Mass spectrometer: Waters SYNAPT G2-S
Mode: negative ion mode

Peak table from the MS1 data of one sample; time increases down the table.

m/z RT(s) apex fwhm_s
396.883 505 4.5e2 157
146.937 508 8.3e2 53
437.212 508 7.1e2 25
271.224 513 6.6e2 28
636.804 513 2.1e2 36
184.915 513 1.9e2 40
555.158 516 2.0e2 28
322.887 516 1.4e2 28
216.851 520 3.9e2 117
111.008 520 2.1e2 76
313.233 524 7.0e2 20
277.143 524 5.6e2 36
371.236 528 1.4e3 12
297.238 528 7.5e2 53
309.169 528 6.7e2 85
114.933 528 6.2e2 152
343.242 528 5.6e2 21
439.223 528 4.9e2 12
295.222 528 2.5e2 53
407.179 533 4.0e2 28
398.880 533 1.9e2 76
520.898 533 1.3e2 64
295.153 536 1.1e3 20
328.898 536 7.6e2 93
150.914 541 3.3e2 84
199.849 541 3.1e2 65
195.911 541 2.5e2 51
309.148 544 5.6e2 68
183.010 544 5.3e2 32
264.157 544 5.1e2 15
231.929 544 4.5e2 109
174.862 544 2.0e2 68
365.134 548 8.2e2 33
279.159 548 7.2e2 68
260.912 548 3.5e2 110
194.922 548 3.1e2 56
321.205 552 3.7e2 52
411.118 556 9.6e2 23
187.940 556 6.6e2 76
377.266 556 5.7e2 65
195.904 556 2.7e2 28
414.852 556 2.2e2 68
102.948 561 5.4e2 45
240.908 561 3.8e2 41
326.897 564 8.6e2 69
192.927 564 7.1e2 71
294.826 564 3.4e2 113
846.616 564 3.2e2 57
428.828 564 2.7e2 43
326.181 564 2.6e2 41
394.882 569 5.9e2 48
412.857 569 5.3e2 57
426.827 569 4.3e2 89
330.894 569 4.3e2 101
578.767 569 4.2e2 33
678.789 569 3.8e2 73
299.914 569 3.4e2 37
129.935 569 3.3e2 105
562.797 569 3.3e2 70
458.772 569 3.0e2 53
180.897 569 3.0e2 80
318.868 569 2.7e2 28
696.763 569 2.3e2 24
213.864 569 1.6e2 25
187.005 572 1.1e3 85
238.832 572 8.0e2 40
146.937 572 7.6e2 80
358.840 572 6.2e2 49
848.608 572 3.4e2 44
111.008 572 3.3e2 73
526.842 572 2.5e2 73
610.713 572 2.4e2 57
594.739 572 2.4e2 45
322.820 572 2.2e2 57
802.699 572 2.0e2 32
427.172 576 1.0e3 15
258.912 576 6.9e2 72
222.839 576 3.8e2 28
762.655 576 3.4e2 53
518.809 576 3.1e2 53
800.701 576 3.0e2 110
672.841 576 2.7e2 49
732.711 576 2.1e2 64
384.927 581 1.3e3 72
584.781 581 9.0e2 25
642.740 581 5.0e2 28
410.855 581 4.9e2 117
714.737 581 4.2e2 89
442.797 581 3.8e2 65
272.877 581 3.6e2 25
254.806 581 3.5e2 45
157.930 581 3.0e2 77
510.774 581 2.6e2 28
818.633 581 2.1e2 40
194.904 584 1.0e3 173
762.741 584 5.4e2 57
694.756 584 5.0e2 40
830.730 584 4.7e2 82
408.844 584 4.7e2 102
274.881 584 4.2e2 194
